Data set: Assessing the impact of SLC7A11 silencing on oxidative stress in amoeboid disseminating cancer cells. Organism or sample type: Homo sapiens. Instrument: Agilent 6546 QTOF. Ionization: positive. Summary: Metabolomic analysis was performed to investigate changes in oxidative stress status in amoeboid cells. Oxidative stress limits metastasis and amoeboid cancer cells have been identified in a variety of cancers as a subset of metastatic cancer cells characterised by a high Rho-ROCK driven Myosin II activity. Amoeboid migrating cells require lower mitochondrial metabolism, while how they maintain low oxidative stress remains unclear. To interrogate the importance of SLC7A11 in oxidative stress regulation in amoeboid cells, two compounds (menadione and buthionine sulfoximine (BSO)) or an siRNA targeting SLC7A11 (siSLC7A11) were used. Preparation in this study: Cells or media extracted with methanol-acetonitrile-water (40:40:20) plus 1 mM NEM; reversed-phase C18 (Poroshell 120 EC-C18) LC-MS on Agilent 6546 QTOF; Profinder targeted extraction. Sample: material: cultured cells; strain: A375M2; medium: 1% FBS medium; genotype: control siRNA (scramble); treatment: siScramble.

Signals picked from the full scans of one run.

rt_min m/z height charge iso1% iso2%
0.15 531.405 2.3e5 1 32 -
0.15 576.463 6.7e4 - - -
0.15 101.107 6.2e4 - - -
0.17 532.437 5.4e4 - - -
0.17 118.086 4.2e4 - - -
0.17 134.099 3.7e4 - - -
0.20 198.939 6.6e4 1 14 20
0.20 339.372 6.0e4 1 21 -
0.20 140.917 4.2e4 - - -
0.20 344.874 2.8e4 - - -
0.24 352.338 6.9e4 1 30 9
0.37 298.869 3.2e4 - - -
0.42 124.086 2.7e4 - - -
0.45 236.899 4.5e4 - - -
0.45 102.925 4.1e4 - - -
0.47 214.917 2.1e5 - - -
0.49 428.827 3.6e4 - - -
0.57 267.267 2.8e4 1 21 -
0.67 376.892 6.2e4 - - -
0.69 552.855 5.3e4 1 5 5
0.72 176.971 3.5e5 1 2 2
0.74 158.960 3.5e5 1 2 -
0.74 374.915 4.6e4 - - -
0.76 550.873 2.8e4 1 14 -
0.77 352.934 5.5e4 1 6 5
0.77 581.808 3.7e4 1 10 -
0.81 566.844 9.5e4 1 6 6
0.82 198.952 1.3e5 - - -
0.84 140.950 5.4e4 - - -
0.84 405.845 3.1e4 - - -
0.87 922.006 7.0e4 - - -
0.92 390.881 1.7e5 1 4 4
0.92 372.870 2.9e4 - - -
1.04 419.086 2.8e4 - - -
1.17 588.824 2.8e4 - - -
1.31 220.934 3.7e4 - - -
1.32 121.050 5.4e4 - - -
1.49 196.907 1.7e5 - - -
1.67 412.862 4.4e4 - - -
1.91 118.920 1.0e5 - - -
1.91 218.939 3.7e4 - - -
1.94 428.828 3.9e4 - - -
2.14 116.941 4.0e4 - - -
2.59 236.899 4.5e4 - - -
2.71 203.222 7.2e4 1 13 -
2.77 146.165 1.0e5 1 9 -
2.82 239.966 6.4e4 1 18 19
2.82 396.873 3.1e4 1 35 -
2.84 180.930 1.1e5 1 15 16
2.86 198.940 1.6e5 1 17 18
2.86 102.943 4.7e4 - - -
2.89 110.959 5.5e4 - - -
2.91 182.962 1.2e5 - - -
2.91 266.915 9.4e4 1 26 31
2.91 110.008 8.5e4 1 14 16
2.91 108.962 4.1e4 - - -
2.91 184.960 4.0e4 1 13 -
2.91 183.963 3.7e4 - - -
2.97 129.138 4.7e5 1 9 -
2.97 112.112 4.4e5 1 8 -
2.97 203.223 1.4e5 1 11 -
3.01 430.913 4.4e4 - - -
3.01 286.880 3.9e4 - - -
3.01 770.848 3.2e4 - - -
3.01 354.868 3.1e4 - - -
3.01 498.900 3.0e4 1 13 -
3.01 158.964 2.7e4 - - -
3.02 226.951 1.5e5 1 5 -
3.02 702.861 4.1e4 1 10 -
3.02 362.925 3.7e4 - - -
3.02 242.924 3.4e4 - - -
3.02 566.887 3.3e4 - - -
3.02 838.836 3.0e4 1 23 -
3.04 254.899 4.4e4 - - -
3.04 322.886 3.5e4 - - -
3.06 164.930 7.7e4 - - -
3.06 186.911 7.3e4 - - -
3.24 191.040 4.3e4 1 5 -
3.26 537.194 1.4e5 1 19 6
3.26 515.212 3.9e4 1 21 -
3.26 296.065 3.6e4 1 17 9
3.27 258.110 9.1e5 1 10 2
3.27 280.091 2.5e5 1 11 2
3.27 184.073 2.3e5 1 6 2
3.27 125.000 1.5e5 1 3 1
3.27 221.018 1.3e5 1 8 2
3.29 104.107 5.0e5 1 7 -
3.29 166.062 6.2e4 1 7 -
3.34 214.006 9.2e4 1 8 3
3.34 192.024 4.6e4 1 6 -
3.34 333.964 2.8e4 1 10 -
3.36 203.052 3.9e4 - - -
3.37 118.086 1.3e5 1 6 -
3.42 164.930 7.3e4 - - -
3.44 137.071 8.6e5 1 8 -
3.44 162.112 6.4e5 1 9 1
3.44 103.039 1.1e5 1 5 -
3.44 102.091 1.0e5 1 7 -
3.49 354.077 1.1e5 1 16 4
3.49 332.094 8.4e4 1 15 4
3.49 652.051 4.3e4 1 18 7
3.49 314.084 3.8e4 1 20 -
3.49 674.033 3.3e4 1 23 8
3.57 122.071 1.6e5 1 7 -
3.57 144.047 5.7e4 - - -
3.57 154.058 3.0e4 - - -
3.57 136.048 2.8e4 - - -
3.59 132.077 9.3e5 1 5 1
3.59 573.947 4.9e4 1 16 6
3.59 114.066 4.7e4 1 6 -
3.61 529.984 1.3e5 1 15 4
3.61 551.966 9.9e4 1 14 4
3.62 508.002 1.0e5 1 13 5
3.62 146.117 4.3e4 1 11 -
3.64 664.115 2.6e5 1 26 6
3.64 136.061 1.1e5 1 7 -
3.64 686.097 8.5e4 1 29 8
3.64 428.036 7.1e4 1 14 3
3.64 112.050 5.3e4 - - -
3.64 564.049 5.1e4 1 19 -
3.64 348.070 4.6e4 1 14 -
3.64 450.018 4.3e4 1 17 -
3.64 346.040 3.7e4 1 13 -
3.64 542.067 3.4e4 1 22 -
3.64 369.249 3.4e4 1 23 -
3.64 160.133 2.9e4 - - -
3.66 396.260 1.3e5 1 25 4
3.66 197.128 1.0e5 1 12 -
3.66 123.055 5.6e4 1 8 -
3.66 484.276 4.0e4 1 28 -
3.66 586.031 3.5e4 1 24 -
3.66 112.112 2.8e4 1 13 -
3.67 271.212 2.3e5 1 18 2
3.67 254.186 9.1e4 1 15 -
3.67 328.270 5.6e4 1 21 -
3.67 129.138 3.2e4 1 7 -
3.67 453.317 3.1e4 1 21 -
3.69 204.123 3.7e5 1 10 2
3.69 144.102 7.3e4 1 10 -
3.69 145.049 5.7e4 1 6 -
3.71 150.054 3.3e4 1 13 -
3.76 283.212 7.8e4 1 18 -
3.77 202.180 3.2e4 1 18 -
3.79 242.916 3.9e4 - - -
3.81 524.191 5.9e4 1 24 9
3.84 152.070 2.2e5 - - -
3.84 134.060 1.4e5 1 10 -
3.84 124.075 6.7e4 1 11 -
3.97 300.166 1.1e5 1 15 2
4.01 258.109 8.0e4 - - -
4.12 118.920 5.3e4 - - -
4.17 236.900 4.0e4 - - -
4.26 330.928 5.3e4 1 7 -
4.26 220.935 5.3e4 - - -
4.27 198.037 8.9e4 1 6 -
4.27 154.965 8.7e4 1 6 -
4.27 110.975 5.6e4 1 5 -
4.27 270.975 5.3e4 1 12 -
4.27 389.965 3.0e4 1 35 9
4.29 152.070 4.7e5 1 10 1
4.29 134.060 2.4e5 1 10 -
4.29 133.031 1.0e5 1 6 5
4.29 124.075 9.8e4 1 10 -
4.29 104.052 8.1e4 1 7 -
4.29 150.058 8.0e4 1 8 8
4.29 215.016 7.4e4 1 8 3
4.29 170.081 6.6e4 1 13 -
4.29 198.952 6.6e4 - - -
4.29 102.055 4.9e4 - - -
4.29 118.086 3.9e4 - - -
4.29 346.991 3.1e4 1 18 -
4.29 169.097 3.1e4 1 14 -
4.29 204.122 3.0e4 1 15 -
4.31 406.944 4.3e4 1 7 -
4.31 236.997 3.5e4 - - -
4.31 138.066 2.7e4 - - -
4.32 195.112 3.8e4 1 15 -
4.36 273.051 1.3e5 1 10 7
4.36 251.069 1.0e5 1 13 6
4.36 295.033 9.2e4 1 12 8
4.36 289.016 7.2e4 1 9 7
4.36 464.979 3.8e4 1 16 -
4.37 130.050 7.3e4 1 6 -
4.37 152.037 3.6e4 - - -
4.37 343.960 2.9e4 - - -
4.39 201.086 5.3e4 1 11 -
4.41 155.081 5.0e5 1 9 1
4.41 113.071 7.1e4 1 7 -
4.42 126.055 2.7e5 1 8 -
4.42 300.166 2.5e5 1 16 -
4.42 171.112 1.2e5 1 9 -
4.42 223.069 7.2e4 1 11 -
4.44 129.102 4.3e4 - - -
4.77 344.058 6.4e4 - - -
4.82 185.092 5.3e4 1 13 -
4.84 118.920 7.5e4 - - -
5.22 182.081 3.8e4 - - -
5.29 119.049 6.4e4 - - -
5.31 147.044 2.9e4 - - -
5.34 196.907 1.3e5 - - -
5.36 214.918 1.6e5 - - -
5.36 123.044 1.3e5 1 9 -
5.37 165.054 5.4e4 - - -
5.41 136.075 1.9e5 1 10 -
5.42 428.828 3.0e4 - - -
5.52 390.881 6.6e4 - - -
5.61 102.925 2.9e4 - - -
5.64 198.940 3.4e4 - - -
5.64 116.941 2.9e4 - - -
5.66 236.900 4.4e4 - - -
5.91 158.960 8.5e4 - - -
6.02 330.929 3.6e4 1 8 -
6.17 204.123 3.1e4 1 11 -
6.39 376.893 2.7e4 - - -
6.81 155.081 5.4e4 1 10 -
7.01 412.862 3.4e4 - - -
7.04 176.971 6.9e4 - - -
7.18 246.934 3.6e4 - - -
7.29 152.070 9.4e4 1 10 -
7.29 664.115 6.0e4 1 34 -
7.29 136.061 5.7e4 1 7 -
7.29 202.180 5.0e4 1 18 -
7.29 123.055 5.0e4 - - -
7.29 171.113 3.9e4 - - -
7.29 134.060 3.8e4 - - -
7.29 396.260 2.9e4 1 21 -
7.29 269.110 2.8e4 - - -
7.31 209.092 3.4e5 1 13 -
7.31 136.075 3.3e5 1 10 -
7.31 255.097 2.6e5 1 13 -
7.31 272.124 2.2e5 1 15 3
7.31 123.044 1.9e5 1 9 -
7.31 126.055 1.2e5 1 7 -
7.31 130.050 1.1e5 1 7 -
7.31 226.118 1.1e5 1 12 -
7.31 119.049 1.0e5 1 8 -
7.31 165.054 9.5e4 1 13 -
7.31 300.166 8.9e4 1 14 -
7.31 344.058 8.8e4 1 15 -
7.31 182.081 8.1e4 - - -
7.31 185.092 7.0e4 1 10 -
7.31 156.065 5.2e4 1 13 -
7.31 147.044 4.4e4 - - -
7.31 134.099 4.1e4 - - -
7.31 170.081 4.0e4 - - -
7.31 116.089 3.9e4 - - -
7.31 241.154 3.4e4 1 12 -
7.31 283.212 3.3e4 - - -
7.31 155.081 3.2e4 1 14 -
7.31 348.122 2.7e4 1 19 -
7.33 281.124 6.8e5 1 14 2
7.33 294.106 4.3e5 1 15 2
7.33 235.119 3.5e5 1 15 2
7.33 524.191 5.9e4 1 28 8
7.33 110.071 4.4e4 - - -
7.33 169.097 4.4e4 1 13 -
7.33 109.063 4.3e4 - - -
7.34 211.107 1.4e5 1 11 -
7.41 132.102 1.5e5 1 8 -
7.41 346.012 6.7e4 1 11 -
7.46 257.113 6.1e4 1 16 -
7.48 279.095 7.0e4 1 17 3
7.48 295.139 3.6e4 1 17 -
7.49 218.138 6.6e4 1 12 -
7.51 204.039 4.9e4 1 8 -
7.53 199.107 2.0e5 1 13 -
7.53 171.112 3.2e4 - - -
7.54 267.095 9.6e4 1 12 3
7.54 100.075 5.2e4 1 8 -
7.54 165.031 4.6e4 1 9 -
7.56 245.113 6.9e4 1 15 -
7.58 181.097 1.0e5 1 11 -
7.63 195.112 1.4e6 1 12 1
7.63 263.100 1.3e6 1 13 2
7.63 241.118 3.6e5 1 14 2
7.63 255.097 7.4e4 1 13 -
7.63 295.089 5.2e4 - - -
7.63 503.210 4.0e4 1 26 7
7.71 204.039 1.7e5 1 8 3
7.71 165.031 5.2e4 1 8 -
7.71 109.005 3.5e4 - - -
7.73 218.138 5.7e4 1 12 -
7.76 247.074 2.9e5 1 12 6
7.76 201.069 2.2e5 1 11 6
7.76 158.027 1.5e5 1 9 7
7.76 212.037 7.7e4 1 12 6
7.76 184.042 6.9e4 1 11 6
7.76 269.056 6.4e4 1 15 -
7.76 202.053 6.4e4 1 13 30
7.76 128.070 2.8e4 1 11 -
7.78 263.100 1.0e6 - - -
7.78 230.048 4.2e5 1 12 5
7.78 126.055 1.4e5 1 9 -
7.78 113.005 5.8e4 1 8 7
7.78 503.210 3.0e4 - - -
7.79 209.092 1.4e5 1 14 -
7.79 227.102 1.2e5 1 15 -
7.79 295.089 8.3e4 1 15 3
7.79 273.107 6.5e4 1 13 4
7.84 396.260 1.5e5 1 25 3
7.84 197.128 2.8e4 1 15 -
7.86 122.096 2.8e4 1 7 -
7.88 235.074 2.0e5 1 10 5
7.89 257.056 2.3e5 1 11 6
7.89 218.047 5.4e4 1 10 -
7.89 190.016 2.8e4 - - -
7.94 408.259 3.2e4 1 23 -
7.98 118.920 7.3e4 - - -
7.98 102.925 2.8e4 - - -
8.03 218.939 3.6e4 - - -
8.14 120.081 5.3e6 1 9 -
8.14 103.054 1.4e6 1 9 1
8.14 195.112 1.0e6 1 13 1
8.14 107.049 2.9e5 1 8 -
8.14 241.118 2.8e5 1 14 2
8.14 263.100 2.3e5 1 16 1
8.14 105.044 2.1e5 1 8 -
8.14 166.086 1.9e5 1 12 1
8.14 131.049 9.9e4 1 10 -
8.14 119.073 5.5e4 - - -
8.14 105.069 5.3e4 1 10 -
8.14 102.046 4.5e4 - - -
8.14 379.996 4.3e4 1 13 -
8.14 121.091 3.5e4 - - -
8.14 149.059 3.2e4 1 13 -
8.14 121.064 3.1e4 1 12 -
8.16 118.065 4.1e4 - - -
8.19 217.104 6.2e4 1 9 -
8.23 220.117 3.9e5 1 11 2
8.23 202.107 9.0e4 1 12 -
8.24 184.096 7.0e4 1 11 -
8.24 258.065 6.0e4 1 12 6
8.24 434.028 5.3e4 1 15 -
8.24 264.081 5.3e4 1 9 -
8.24 453.317 4.5e4 1 29 7
8.24 258.072 2.7e4 - - -
8.28 485.357 4.1e4 1 30 -
8.31 242.099 3.0e6 1 11 2
8.31 461.209 2.8e5 1 23 5
8.34 903.214 5.6e4 - - -
8.36 887.248 1.2e5 1 43 23
8.36 435.180 4.6e4 - - -
8.39 595.190 6.0e4 1 26 8
8.43 433.138 1.2e7 1 23 6
8.43 201.069 1.0e6 1 10 6
8.43 865.268 9.7e5 1 39 17
8.43 158.027 4.3e5 1 8 5
8.43 434.167 1.5e5 - - -
8.43 267.079 1.3e5 1 16 6
8.43 113.005 1.0e5 1 7 5
8.43 330.111 1.0e5 1 21 4
8.43 128.070 8.6e4 1 9 -
8.43 1297.397 7.0e4 1 71 39
8.43 202.053 3.5e4 - - -
8.43 130.049 3.0e4 - - -
8.43 127.062 2.8e4 - - -
8.44 304.095 2.3e6 1 14 5
8.44 358.106 1.1e6 1 18 6
8.44 287.069 5.0e5 1 14 5
8.44 212.037 2.0e5 1 14 7
8.44 370.106 1.9e5 1 20 6
8.44 416.111 1.1e5 1 22 -
8.44 434.248 7.5e4 1 38 -
8.44 286.085 5.2e4 - - -
8.44 186.058 4.8e4 1 9 11
8.44 312.100 4.3e4 1 24 -
8.44 1041.230 4.1e4 1 43 -
8.46 126.055 8.2e4 - - -
8.46 415.127 7.6e4 1 34 9
8.48 184.042 3.3e4 - - -
8.49 1079.177 2.8e4 1 43 -
8.51 455.119 9.4e5 1 19 7
8.51 633.059 3.0e4 1 27 -
8.53 471.087 9.7e4 1 21 12
8.53 647.047 8.4e4 1 22 10
8.56 477.100 2.8e4 1 20 -
8.59 261.130 1.2e5 1 13 3
8.61 136.061 3.9e4 1 5 -
8.66 102.925 3.3e4 - - -
8.68 232.154 3.3e5 1 15 2
8.68 118.920 8.1e4 - - -
8.68 173.080 5.8e4 1 11 -
8.69 390.881 4.3e4 1 5 -
8.73 246.934 3.3e4 - - -
8.73 828.086 3.0e4 3 77 -
8.74 116.941 2.8e4 - - -
8.76 158.960 7.6e4 - - -
8.78 214.917 1.5e5 - - -
8.79 196.907 1.2e5 - - -
8.79 218.939 3.6e4 - - -
8.84 176.971 5.1e4 - - -
8.89 823.592 7.8e4 3 81 -
8.89 706.225 6.3e4 - - -
8.89 706.082 6.0e4 - - -
8.89 823.425 5.9e4 3 115 -
8.89 706.368 5.5e4 - - -
8.89 705.939 4.8e4 1 9 -
8.89 988.309 4.1e4 - - -
8.89 988.109 3.6e4 1 13 -
8.89 706.511 3.1e4 - - -
